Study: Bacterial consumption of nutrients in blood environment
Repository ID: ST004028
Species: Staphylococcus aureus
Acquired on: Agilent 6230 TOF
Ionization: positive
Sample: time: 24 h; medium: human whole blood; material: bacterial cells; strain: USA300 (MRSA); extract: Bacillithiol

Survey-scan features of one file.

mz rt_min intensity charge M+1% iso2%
384.149 1.72 5.1e4 1 19 -
410.052 1.72 4.8e4 - - -
249.094 1.72 4.6e4 - - -
256.089 1.72 2.3e4 - - -
788.526 1.72 2.1e4 1 52 -
1087.007 1.72 2.0e4 - - -
461.022 1.72 1.0e4 - - -
319.245 1.72 1.0e4 - - -
470.109 1.72 1.0e4 - - -
440.240 1.72 9.0e3 - - -
585.273 1.72 8.0e3 - - -
337.069 1.74 4.8e4 - - -
297.062 1.74 4.4e4 - - -
210.067 1.74 4.4e4 - - -
179.098 1.74 3.6e4 - - -
218.156 1.74 2.5e4 - - -
790.539 1.74 2.4e4 1 50 -
322.187 1.74 1.8e4 - - -
305.171 1.74 1.8e4 - - -
206.140 1.74 1.7e4 - - -
462.218 1.74 1.7e4 - - -
774.543 1.74 1.6e4 1 51 -
265.113 1.74 1.2e4 - - -
229.191 1.74 1.1e4 - - -
226.183 1.74 1.0e4 - - -
364.995 1.74 9.5e3 - - -
299.062 1.74 9.5e3 - - -
394.250 1.74 9.5e3 - - -
380.339 1.74 9.2e3 - - -
580.317 1.74 8.6e3 - - -
556.280 1.74 8.5e3 - - -
340.347 1.74 7.9e3 - - -
537.539 1.75 5.2e4 - - -
352.118 1.75 4.1e4 - - -
267.017 1.75 3.8e4 - - -
776.555 1.75 2.8e4 1 46 -
748.528 1.75 2.5e4 1 54 -
175.072 1.75 2.1e4 - - -
565.571 1.75 2.0e4 1 43 -
379.193 1.75 1.6e4 - - -
448.259 1.75 1.6e4 - - -
526.432 1.75 1.3e4 - - -
296.163 1.75 1.3e4 - - -
279.214 1.75 1.2e4 - - -
361.150 1.75 1.2e4 - - -
816.699 1.75 1.2e4 - - -
262.126 1.75 1.2e4 - - -
336.324 1.75 1.1e4 - - -
430.248 1.75 1.0e4 - - -
361.238 1.75 8.9e3 - - -
244.188 1.75 8.4e3 - - -
256.175 1.75 7.9e3 - - -
378.197 1.77 5.2e4 - - -
408.180 1.77 5.0e4 - - -
275.100 1.77 4.3e4 - - -
266.074 1.77 3.1e4 - - -
482.278 1.77 2.7e4 1 32 -
456.221 1.77 1.4e4 - - -
239.148 1.77 1.3e4 - - -
356.141 1.77 1.2e4 - - -
461.336 1.77 1.0e4 - - -
614.486 1.77 9.6e3 - - -
378.329 1.77 9.2e3 - - -
538.340 1.79 3.4e4 1 35 31
478.289 1.79 1.3e4 - - -
738.520 1.79 1.3e4 1 52 -
570.457 1.79 1.1e4 - - -
624.338 1.80 1.1e4 - - -
330.060 1.82 3.5e4 - - -
143.091 1.82 3.3e4 - - -
460.335 1.82 3.0e4 - - -
242.150 1.82 3.0e4 - - -
427.183 1.82 1.5e4 - - -
363.312 1.82 1.3e4 - - -
459.329 1.82 1.2e4 - - -
286.092 1.82 8.0e3 - - -
460.327 1.84 3.1e4 1 38 -
778.571 1.84 2.1e4 1 50 -
762.503 1.84 1.5e4 1 53 -
458.371 1.84 1.4e4 - - -
664.456 1.84 7.9e3 - - -
519.329 1.85 5.4e4 - - -
411.173 1.85 3.8e4 - - -
723.486 1.85 2.2e4 - - -
487.353 1.85 1.4e4 - - -
447.338 1.85 1.4e4 - - -
515.406 1.85 1.2e4 - - -
502.283 1.85 1.1e4 - - -
378.320 1.85 9.3e3 - - -
519.336 1.87 5.0e4 1 47 -
276.132 1.87 3.1e4 - - -
421.352 1.87 2.1e4 - - -
86.055 1.87 1.9e4 - - -
398.372 1.87 1.2e4 - - -
524.368 1.87 9.8e3 - - -
392.290 1.87 9.1e3 - - -
328.283 1.89 1.9e4 - - -
150.108 1.89 1.3e4 - - -
350.139 1.89 8.6e3 - - -
768.551 1.90 5.4e4 1 47 15
84.075 1.92 5.5e4 - - -
455.215 1.92 5.4e4 1 27 -
134.111 1.92 3.6e4 - - -
75.039 1.92 3.2e4 - - -
473.100 1.92 2.9e4 1 22 -
391.289 1.92 2.5e4 - - -
278.210 1.92 2.3e4 - - -
116.053 1.92 2.2e4 - - -
296.026 1.92 2.0e4 - - -
80.968 1.92 1.7e4 - - -
416.860 1.92 1.7e4 - - -
356.137 1.92 1.7e4 - - -
187.036 1.92 1.7e4 - - -
116.098 1.92 1.5e4 - - -
124.078 1.92 1.5e4 - - -
74.055 1.92 1.2e4 - - -
283.276 1.92 1.2e4 - - -
199.174 1.92 9.6e3 - - -
132.097 1.92 9.0e3 - - -
360.976 1.92 9.0e3 - - -
216.190 1.92 8.8e3 - - -
435.202 1.92 8.3e3 - - -
209.140 1.92 8.0e3 - - -
415.040 1.94 4.8e4 1 25 -
716.522 1.94 4.1e4 1 43 -
352.111 1.94 4.0e4 - - -
145.019 1.94 3.8e4 - - -
195.118 1.94 3.6e4 - - -
262.178 1.94 2.5e4 - - -
173.047 1.94 2.5e4 - - -
104.065 1.94 2.2e4 - - -
169.093 1.94 2.1e4 - - -
146.111 1.94 1.7e4 - - -
358.979 1.94 1.6e4 - - -
256.082 1.94 1.5e4 - - -
458.377 1.94 1.5e4 - - -
180.096 1.94 1.3e4 - - -
412.180 1.94 1.0e4 - - -
279.157 1.94 9.6e3 - - -
220.023 1.94 9.5e3 - - -
196.958 1.94 9.3e3 - - -
465.374 1.94 9.1e3 - - -
239.079 1.94 8.1e3 - - -
408.174 1.95 4.9e4 - - -
537.169 1.95 2.0e4 1 29 -
291.069 1.95 1.3e4 - - -
512.002 1.95 8.0e3 - - -
489.204 1.97 2.0e4 - - -
179.081 1.99 4.6e4 - - -
186.210 1.99 4.3e4 1 15 -
314.076 1.99 2.9e4 - - -
262.170 1.99 2.3e4 - - -
350.316 1.99 1.4e4 - - -
322.173 1.99 1.3e4 - - -
616.132 1.99 1.3e4 - - -
416.853 1.99 1.2e4 - - -
438.370 1.99 1.1e4 - - -
558.069 1.99 9.5e3 - - -
176.129 1.99 9.2e3 - - -
310.191 1.99 8.9e3 - - -
271.091 2.00 4.9e4 1 16 -
330.057 2.00 2.5e4 - - -
614.134 2.00 1.9e4 - - -
185.089 2.00 1.8e4 - - -
670.198 2.00 1.5e4 - - -
214.117 2.00 1.5e4 - - -
672.195 2.00 1.0e4 - - -
199.096 2.02 5.1e4 - - -
519.328 2.02 4.8e4 - - -
153.053 2.02 4.4e4 - - -
753.561 2.02 3.1e4 1 47 -
134.104 2.02 2.9e4 - - -
394.344 2.02 2.1e4 - - -
539.206 2.02 1.8e4 1 33 -
328.275 2.02 1.8e4 - - -
421.344 2.02 1.7e4 1 35 -
427.177 2.02 1.4e4 - - -
399.239 2.02 1.3e4 - - -
447.339 2.02 1.3e4 - - -
243.016 2.02 1.2e4 - - -
515.405 2.02 1.1e4 - - -
398.366 2.02 1.1e4 - - -
79.039 2.02 8.6e3 - - -
226.169 2.02 8.6e3 - - -
394.235 2.02 8.2e3 - - -
349.135 2.04 2.9e4 - - -
744.552 2.04 2.3e4 1 48 -
588.470 2.04 2.1e4 - - -
244.090 2.04 1.2e4 - - -
546.285 2.04 9.3e3 - - -
124.027 2.05 5.1e4 - - -
718.538 2.05 4.4e4 - - -
354.215 2.05 1.9e4 - - -
460.325 2.05 1.8e4 - - -
174.044 2.05 1.6e4 - - -
363.300 2.05 1.1e4 - - -
526.310 2.05 1.1e4 - - -
301.062 2.05 8.5e3 - - -
465.365 2.05 8.3e3 - - -
361.217 2.05 8.1e3 - - -
